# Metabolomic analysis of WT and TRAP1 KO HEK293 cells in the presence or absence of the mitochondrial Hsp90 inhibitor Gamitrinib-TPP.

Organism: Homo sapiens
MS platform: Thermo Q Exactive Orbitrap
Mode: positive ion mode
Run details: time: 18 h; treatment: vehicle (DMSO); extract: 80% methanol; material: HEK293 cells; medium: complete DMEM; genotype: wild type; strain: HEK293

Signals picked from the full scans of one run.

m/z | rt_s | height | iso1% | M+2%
188.070 | 550 | 3.0e4 | - | -
211.144 | 550 | 2.8e4 | - | -
131.118 | 550 | 2.5e4 | - | -
603.146 | 550 | 2.4e4 | - | -
109.076 | 550 | 2.2e4 | - | -
140.002 | 551 | 1.9e5 | - | -
223.108 | 551 | 1.8e5 | 13 | -
184.045 | 551 | 8.9e4 | - | -
185.021 | 551 | 5.8e4 | - | -
199.001 | 551 | 5.2e4 | - | -
184.062 | 551 | 4.4e4 | - | -
261.144 | 551 | 4.3e4 | - | -
227.064 | 551 | 4.2e4 | - | -
489.109 | 551 | 3.9e4 | - | -
445.145 | 551 | 3.9e4 | - | -
401.102 | 551 | 3.5e4 | - | -
142.035 | 551 | 3.2e4 | - | -
137.060 | 551 | 3.2e4 | - | -
223.008 | 551 | 3.1e4 | - | -
205.082 | 551 | 3.0e4 | - | -
598.135 | 551 | 2.9e4 | - | -
505.086 | 551 | 2.9e4 | - | -
249.046 | 551 | 2.6e4 | - | -
263.031 | 551 | 2.6e4 | - | -
209.078 | 551 | 2.6e4 | - | -
107.049 | 551 | 2.5e4 | - | -
164.136 | 551 | 2.5e4 | - | -
482.094 | 551 | 2.5e4 | - | -
126.022 | 551 | 2.2e4 | - | -
373.322 | 551 | 2.2e4 | - | -
87.044 | 551 | 2.2e4 | - | -
300.202 | 551 | 2.1e4 | - | -
310.176 | 551 | 2.1e4 | - | -
389.132 | 551 | 2.0e4 | - | -
329.077 | 551 | 2.0e4 | - | -
190.098 | 551 | 1.7e4 | - | -
305.098 | 552 | 1.7e5 | 21 | 15
119.049 | 552 | 8.0e4 | - | -
183.078 | 552 | 7.7e4 | - | -
286.053 | 552 | 7.5e4 | - | -
302.031 | 552 | 6.9e4 | - | -
343.058 | 552 | 6.7e4 | - | -
267.071 | 552 | 6.4e4 | - | -
168.099 | 552 | 6.4e4 | - | -
228.098 | 552 | 5.5e4 | - | -
384.034 | 552 | 5.3e4 | - | -
311.022 | 552 | 5.2e4 | - | -
367.150 | 552 | 5.0e4 | - | -
164.070 | 552 | 4.9e4 | - | -
258.108 | 552 | 4.8e4 | - | -
259.190 | 552 | 3.3e4 | - | -
198.711 | 552 | 3.2e4 | - | -
400.091 | 552 | 3.1e4 | - | -
280.090 | 552 | 3.0e4 | - | -
566.197 | 552 | 3.0e4 | - | -
264.001 | 552 | 2.8e4 | - | -
565.187 | 552 | 2.4e4 | - | -
632.156 | 552 | 2.3e4 | - | -
94.045 | 552 | 2.1e4 | - | -
316.080 | 552 | 2.1e4 | - | -
426.151 | 552 | 1.9e4 | - | -
242.019 | 554 | 1.2e5 | - | -
429.101 | 554 | 1.2e5 | 26 | -
248.027 | 554 | 9.6e4 | - | -
423.084 | 554 | 4.6e4 | - | -
264.071 | 554 | 3.3e4 | - | -
302.081 | 554 | 2.6e4 | - | -
588.179 | 554 | 2.6e4 | - | -
324.013 | 554 | 1.9e4 | - | -
610.162 | 554 | 1.8e4 | - | -
120.081 | 554 | 1.7e4 | - | -
368.057 | 555 | 9.9e4 | - | -
280.049 | 555 | 6.4e4 | - | -
146.112 | 555 | 5.7e4 | - | -
321.076 | 555 | 5.3e4 | - | -
406.071 | 555 | 3.2e4 | - | -
407.106 | 555 | 3.0e4 | - | -
328.082 | 555 | 3.0e4 | - | -
202.123 | 555 | 2.9e4 | - | -
384.089 | 555 | 2.4e4 | - | -
172.153 | 555 | 2.3e4 | - | -
394.010 | 555 | 2.3e4 | - | -
513.083 | 555 | 2.3e4 | - | -
111.092 | 555 | 1.9e4 | - | -
159.065 | 555 | 1.8e4 | - | -
308.048 | 556 | 1.6e5 | 13 | -
173.092 | 556 | 1.4e5 | - | -
284.003 | 556 | 4.3e4 | - | -
332.009 | 556 | 4.1e4 | - | -
78.956 | 556 | 4.0e4 | - | -
324.022 | 556 | 3.6e4 | - | -
123.100 | 556 | 2.6e4 | - | -
274.187 | 556 | 2.4e4 | - | -
216.161 | 556 | 2.2e4 | - | -
84.057 | 556 | 2.0e4 | - | -
324.093 | 556 | 1.9e4 | - | -
326.046 | 556 | 1.8e4 | - | -
571.112 | 556 | 1.7e4 | - | -
450.060 | 557 | 3.6e4 | - | -
148.039 | 557 | 2.8e4 | - | -
